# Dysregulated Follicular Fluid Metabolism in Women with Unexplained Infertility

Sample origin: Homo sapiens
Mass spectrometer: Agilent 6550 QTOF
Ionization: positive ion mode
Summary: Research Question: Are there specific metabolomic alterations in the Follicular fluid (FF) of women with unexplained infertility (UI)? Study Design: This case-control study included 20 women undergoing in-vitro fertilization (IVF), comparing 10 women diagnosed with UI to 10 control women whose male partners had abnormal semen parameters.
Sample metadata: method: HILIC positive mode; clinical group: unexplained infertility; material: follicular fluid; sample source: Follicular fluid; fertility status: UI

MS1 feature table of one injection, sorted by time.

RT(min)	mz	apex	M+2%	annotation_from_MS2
6.37	379.1983	4.8e4	-
6.37	421.2078	4.7e4	-
6.37	409.2086	4.6e4	-
6.37	242.1956	4.5e4	-
6.37	391.1974	4.4e4	-
6.37	468.2464	4.4e4	-
6.37	393.2136	4.3e4	-
6.37	338.1715	4.2e4	-
6.37	466.2664	4.0e4	-
6.37	281.1502	4.0e4	-
6.37	405.2132	3.9e4	-
6.37	407.1931	3.8e4	-
6.37	228.1799	3.8e4	-
6.37	363.2030	3.7e4	-
6.37	448.2553	3.7e4	-
6.37	494.2634	3.6e4	-
6.37	376.1484	3.2e4	-
6.37	171.1585	3.1e4	-
6.37	537.3037	3.0e4	-
6.37	411.2255	3.0e4	-
6.37	114.1017	2.8e4	-
6.37	476.2499	2.7e4	-
6.37	377.2191	2.6e4	-
6.37	157.1433	2.6e4	-
6.37	407.2286	2.6e4	-
6.37	482.2619	2.5e4	-
6.37	464.2508	2.5e4	-
6.37	372.1837	2.5e4	-
6.37	434.2393	2.5e4	-
6.37	450.2359	2.4e4	-
6.37	439.2191	2.4e4	-
6.37	299.2164	2.4e4	-
6.37	480.2452	2.4e4	-
6.37	313.2320	2.3e4	-
6.37	266.1050	2.3e4	-
6.37	340.1889	2.2e4	-
6.37	519.2920	2.2e4	-
6.37	365.2181	2.1e4	-
6.37	246.1903	2.1e4	-
6.37	176.0719	2.1e4	-
6.37	175.1535	1.9e4	-
6.37	240.1243	1.8e4	-
6.37	492.2451	1.7e4	-
6.37	462.2680	1.7e4	-
6.37	351.2035	1.6e4	-
6.37	478.2299	1.6e4	-
6.37	189.1702	1.6e4	-
6.37	505.2757	1.6e4	-
6.37	535.2877	1.6e4	-
6.37	553.2985	1.5e4	-
6.37	547.2868	1.5e4	-
6.37	388.1464	1.4e4	-
6.37	478.2666	1.4e4	-
6.37	366.2042	1.4e4	-
6.37	317.2267	1.4e4	-
6.37	491.2958	1.4e4	-
6.37	381.2141	1.3e4	-
6.37	521.2727	1.2e4	-
6.37	480.2797	1.2e4	-
6.37	327.2105	1.2e4	-
6.42	116.0695	1.8e5	-
6.42	308.1617	8.3e4	-
6.42	277.0875	8.0e4	-
6.42	322.1770	7.7e4	-
6.42	298.1771	5.4e4	-
6.42	440.2505	5.3e4	9
6.42	395.2295	4.5e4	-
6.42	422.2400	3.4e4	-
6.42	511.2877	3.0e4	-
6.42	523.2874	2.8e4	-
6.42	425.2048	2.8e4	-
6.42	436.2549	2.7e4	-
6.42	255.1353	2.4e4	-
6.42	493.2771	2.4e4	-
6.42	525.3022	2.3e4	-
6.42	509.3067	2.2e4	-
6.42	539.2841	2.2e4	-
6.42	423.1070	2.1e4	-
6.42	507.2915	2.0e4	-
6.42	495.2899	1.9e4	-
6.42	409.2415	1.6e4	-
6.42	468.2777	1.6e4	-
6.42	339.2036	1.6e4	-
6.42	582.3258	1.6e4	-
6.42	438.2685	1.6e4	-
6.42	608.3407	1.5e4	-
6.42	580.3430	1.5e4	-
6.42	566.3277	1.4e4	-
6.42	565.3014	1.4e4	-
6.42	594.3237	1.3e4	-
6.42	410.2417	1.3e4	-
6.42	596.3392	1.2e4	-
6.42	578.3288	1.2e4	-
6.47	369.2139	8.4e4	-
6.47	383.2296	6.2e4	-
6.47	118.0849	4.8e4	-
6.47	324.1926	4.8e4	-
6.47	454.2657	4.2e4	-
6.53	143.0800	8.1e4	-
6.53	758.5635	3.9e4	-	PC 34:2, C42H80NO8P [M+H]+
6.53	786.5937	1.8e4	19
6.53	784.5775	1.3e4	-
6.53	380.1918	1.2e4	-
6.59	203.1482	9.6e4	-
6.59	573.3195	1.4e4	-
6.59	601.3504	1.2e4	-
6.66	160.1315	7.2e4	-
6.66	136.0741	4.0e4	-	C8H10NO+
6.72	162.1119	8.3e6	1	C7H16NO3+
6.72	102.0900	3.6e4	-
6.72	103.0379	1.9e4	-
6.79	146.1161	2.6e5	-
6.79	229.1531	1.9e5	-
6.79	276.1420	2.3e4	-
6.79	294.1521	1.6e4	-
6.87	132.0759	2.3e6	-	C4H10N3O2+
6.87	114.0650	2.3e4	-
6.87	144.1007	2.3e4	-
6.93	189.1584	2.0e4	-
6.98	365.1027	4.5e4	-
6.98	146.0907	3.5e4	-
6.98	204.0670	1.5e4	-
6.98	158.1162	1.4e4	-
6.98	159.0746	1.2e4	-
6.98	497.3073	1.2e4	-
7.05	129.0646	3.5e5	-
7.05	249.0744	6.7e4	-
7.05	455.1151	3.6e4	-
7.05	609.2759	2.6e4	-
7.05	275.1020	1.9e4	-
7.05	415.2081	1.7e4	-
7.05	262.0695	1.6e4	-
7.05	341.2193	1.2e4	-
7.05	663.4476	1.2e4	-
7.11	262.1263	5.0e4	-
7.11	280.1366	3.4e4	-
7.11	159.0454	1.5e4	-
7.11	142.0961	1.2e4	-
7.17	175.1177	3.7e5	-
7.17	252.1432	4.6e4	-
7.17	412.2556	2.2e4	-
7.17	483.2918	2.1e4	-
7.17	554.3290	1.5e4	-
7.23	258.1087	1.1e6	-	C8H21NO6P+
7.23	130.0489	6.1e5	-
7.23	147.0752	1.6e5	-
7.23	104.1058	1.3e5	-
7.23	260.1124	1.2e4	-
7.28	385.1733	3.8e5	-
7.34	239.1061	1.1e7	5
7.34	477.2023	4.3e6	10	C16H37N4O8S2+
7.34	975.3800	4.9e5	-
7.34	715.2996	3.9e5	-
7.34	221.0939	6.3e4	-
7.34	131.1166	2.9e4	-
7.34	503.1962	1.4e4	-
7.34	195.0782	1.3e4	-
7.43	499.1843	8.6e5	9
7.43	737.2820	7.3e5	16
7.43	385.2077	6.1e4	-
7.43	515.1565	3.6e4	-	C16H36KN4O8S2+
7.48	261.0867	1.2e6	4
7.48	277.0598	1.5e5	10
7.48	413.2148	9.4e4	-
7.48	450.1903	7.2e4	-
7.48	759.2616	4.7e4	-
7.48	473.1559	3.5e4	-
7.48	521.1643	3.0e4	-
7.48	521.2263	2.0e4	-
7.48	371.1936	1.9e4	-
7.48	604.2053	1.9e4	-
7.48	781.2429	1.9e4	-
7.48	847.3725	1.2e4	-
7.54	175.1176	1.8e5	-
7.54	159.0750	1.4e5	-
7.54	176.1020	5.6e4	-
7.54	283.0676	5.0e4	-
7.54	369.2135	4.0e4	-
7.54	198.0830	3.4e4	-
7.54	223.0728	2.9e4	-
7.54	440.2498	2.5e4	-
7.54	113.0699	2.0e4	-
7.54	412.2551	1.6e4	-
7.54	351.2031	1.6e4	-
7.54	483.2913	1.6e4	-
7.60	305.1116	1.6e4	-
7.60	245.0554	1.5e4	-
7.60	116.0693	1.2e4	-
7.65	349.0827	7.8e4	-	C16H17N2O5S+
7.65	366.1090	5.9e4	-
7.65	388.0908	3.9e4	-
7.65	333.1063	2.2e4	-
7.65	113.9994	1.9e4	-
7.73	609.2757	2.5e4	10	C33H41N2O9+
7.73	234.0948	2.2e4	-
7.73	266.1190	2.2e4	-
7.73	248.1105	1.5e4	-
7.85	170.0908	2.2e4	-
7.85	229.1163	1.6e4	-
7.92	309.1279	1.2e5	-
7.92	291.1172	3.5e4	-
7.92	273.1059	2.6e4	-
7.92	124.0854	1.3e4	-
8.03	220.1160	1.3e4	-
8.10	110.0700	7.8e4	-
8.18	156.0754	1.1e5	-	C6H9N3O2 [M+H]+
8.18	663.4478	1.4e4	17	C42H64O4P+
8.23	218.1116	3.0e4	-
8.38	157.0595	1.2e4	-
8.50	269.1221	3.3e4	-	C11H17N4O4+
8.81	249.0746	9.8e4	-
9.20	250.9853	3.2e4	-
9.20	703.5686	1.7e4	16
9.27	573.3193	2.1e4	-
9.27	813.6770	2.0e4	-
9.27	601.3503	1.8e4	12
9.27	675.1707	1.3e4	-
9.34	338.3388	1.3e4	-
9.34	515.3164	1.3e4	-
9.52	381.2944	2.3e4	-
9.58	353.2632	2.1e4	-
9.64	295.1296	3.2e4	-
9.69	341.3023	6.1e4	3
9.69	121.0310	3.2e4	-
9.69	151.0403	2.6e4	-
9.69	161.0591	2.3e4	-
9.69	133.0302	2.1e4	-
9.69	115.0194	1.3e4	-
9.75	159.0461	1.1e6	3	C7H11O2S+
9.75	135.0099	4.8e5	-
9.75	177.0564	3.1e5	3
9.75	137.0252	2.0e5	3
9.75	116.9992	9.1e4	3
9.75	313.2713	8.1e4	2
9.75	131.0144	7.3e4	4
9.75	331.2817	5.6e4	-
9.75	359.3126	5.5e4	3
9.75	120.0100	4.5e4	-
9.75	147.0458	2.2e4	-
9.75	376.3390	1.8e4	-
9.75	119.0146	1.7e4	-
9.75	163.0406	1.3e4	-
9.87	191.0719	4.6e4	5
10.10	360.0949	1.5e4	-
10.16	361.0919	7.8e4	8
10.16	432.1491	1.4e4	-
10.22	455.1157	1.3e5	8
10.22	454.1185	2.7e4	-
10.27	675.1711	1.2e4	18
11.00	139.0489	4.1e4	-	C6H7N2O2+
11.63	255.0992	2.5e4	-
11.82	276.1420	1.3e4	-
12.25	143.0799	4.1e4	-
12.37	118.0850	4.6e4	-
13.05	144.1006	1.6e4	-
14.14	276.1031	1.4e4	-
14.50	276.1156	5.1e4	-	C10H18N3O6+
14.50	262.0697	2.3e4	-
14.50	147.0751	1.2e4	-
14.55	283.1302	1.1e5	-
14.55	397.2086	2.1e4	-
14.55	333.1064	2.1e4	-
14.55	341.2187	1.5e4	-
14.55	468.2460	1.2e4	-
14.61	235.0597	9.0e5	3
14.61	212.0935	2.0e5	4
14.61	249.0746	1.3e5	-
14.61	148.0588	5.2e4	-
14.61	130.0483	4.7e4	-
14.61	326.1722	2.7e4	-
14.61	409.2084	1.9e4	-
14.61	251.0328	1.8e4	-
14.61	176.0720	1.7e4	-
14.61	483.2912	1.2e4	-
14.67	412.2551	1.7e4	-
14.73	352.1871	3.3e4	-
14.79	250.0776	1.3e4	-
14.86	380.1828	2.1e4	-
15.04	354.1667	5.0e4	-
15.22	136.0604	2.5e4	-
15.57	439.2185	1.2e4	-
15.63	425.2041	1.7e4	-
15.76	276.1033	1.4e4	-
15.81	297.1455	6.5e4	-
15.94	275.1032	9.9e4	-
15.94	366.1667	2.3e4	-
15.94	346.1402	2.1e4	-
15.99	423.2240	2.7e4	-
16.05	368.1820	2.3e4	-
16.11	204.0671	8.6e4	-
16.23	309.1455	1.6e4	-
16.29	218.0824	1.7e4	-
16.29	289.1190	1.5e4	-
16.29	335.0958	1.4e4	-
16.29	298.1472	1.2e4	-
16.47	310.1619	1.5e4	-
16.52	274.2719	8.1e4	-
16.58	609.2763	7.9e4	7	C33H41N2O9+
16.58	230.2457	3.9e4	-
16.58	302.3029	3.1e4	66	C18H40NO2+
16.58	284.3287	2.5e4	-
16.58	330.3338	2.3e4	56
16.58	258.2766	1.9e4	-
16.58	344.3128	1.2e4	-
16.64	338.3395	2.1e5	-
16.64	391.2817	1.7e5	-
16.64	149.0242	9.2e4	-
16.64	413.2623	2.0e4	-
16.64	601.3505	2.0e4	-
16.64	358.3650	1.3e4	-
16.64	326.3751	1.2e4	-
16.70	419.3123	7.4e4	-
16.70	377.0017	4.1e4	45
16.70	375.0036	1.9e4	-
16.75	447.3430	1.8e4	-
16.75	488.3901	1.4e4	-
16.75	425.2638	1.2e4	-
16.75	327.2501	1.1e4	-
16.82	703.5701	1.2e5	15
16.82	662.4950	3.0e4	-
16.82	516.4189	2.1e4	-
16.82	806.5617	1.2e4	-
16.88	758.5648	1.6e5	-	PC 34:2, C42H80NO8P [M+H]+
16.88	784.5791	6.1e4	-
16.88	782.5633	3.7e4	-
16.88	731.6002	3.5e4	15	SM 36:1;O2, C41H83N2O6P [M+H]+
16.88	375.2588	2.2e4	-
16.88	544.4523	1.5e4	-
16.88	808.5765	1.3e4	-
16.88	573.3191	1.2e4	-
16.94	786.5955	1.3e5	19
16.94	537.5310	6.9e4	6
16.94	759.6311	6.0e4	13
16.94	760.5779	5.9e4	16
16.94	810.5940	2.9e4	-
16.94	515.4086	2.9e4	-
16.94	532.4323	2.0e4	-
17.00	663.4497	3.0e5	8
17.00	565.5622	7.5e4	6
17.00	811.6624	5.2e4	-	C47H91N2O6P [M+H]+
17.00	785.6472	4.5e4	-
17.00	812.6093	2.5e4	-
17.00	680.4744	2.3e4	-
17.00	721.5004	1.3e4	-
17.05	813.6800	4.2e5	-	SM 42:2;O2, C47H93N2O6P [M+H]+
17.05	799.6622	2.1e4	-	SM 41:2;O2, C46H91N2O6P [M+H]+
17.05	773.6460	2.1e4	-
17.12	787.6641	3.2e5	12
17.12	361.0919	2.3e4	-
17.12	628.5455	1.9e4	-
17.12	593.5925	1.5e4	-
17.18	801.6790	1.3e5	12
17.18	250.9853	1.5e4	-
17.23	815.6951	4.1e5	11	SM 42:1;O2, C47H95N2O6P [M+H]+
17.23	656.5770	2.9e4	-
17.29	684.6080	3.1e4	-
17.41	712.6389	2.6e4	-
17.41	740.6696	2.3e4	-
17.41	367.3329	2.0e4	-
17.41	690.6123	1.5e4	-
17.41	664.5971	1.3e4	-
17.41	738.6539	1.2e4	-
17.47	369.3491	2.3e5	3	C27H45+
17.47	666.6135	9.2e4	14
17.47	870.7475	7.6e4	-
17.47	844.7316	3.0e4	-
17.47	792.7006	2.8e4	-
17.47	877.7197	2.8e4	-
17.47	818.7143	2.6e4	-
17.47	768.7000	2.6e4	-
17.47	766.6848	2.4e4	-
17.47	806.7162	2.2e4	-
17.47	780.7002	2.1e4	-
17.47	671.5681	2.0e4	-
17.47	894.7466	1.8e4	-
17.54	872.7657	6.3e5	-
17.54	898.7798	2.9e5	-	C57H100O6 [M+NH4]+
17.54	896.7641	1.3e5	-	C57H102NO6+
17.54	846.7486	1.3e5	-
17.54	820.7327	6.8e4	-
17.54	794.7161	4.5e4	-
17.54	879.7343	3.6e4	-
17.54	808.7317	3.1e4	-
17.54	922.7772	2.1e4	-
17.54	782.7156	1.9e4	-
17.54	599.4981	1.5e4	-
17.60	874.7807	1.2e6	-	C55H100O6 [M+NH4]+
17.60	900.7954	3.4e5	-
17.60	848.7649	3.0e5	-
17.60	822.7480	7.9e4	-
17.60	575.4987	4.5e4	-
17.60	601.5138	3.7e4	-
17.60	796.7309	3.5e4	13
17.60	924.7924	3.2e4	-
17.60	836.7619	2.6e4	-
17.60	926.8065	2.6e4	-
17.60	834.7473	2.4e4	-
17.60	810.7459	2.2e4	-
17.60	860.7627	1.9e4	-
17.60	551.4983	1.7e4	-
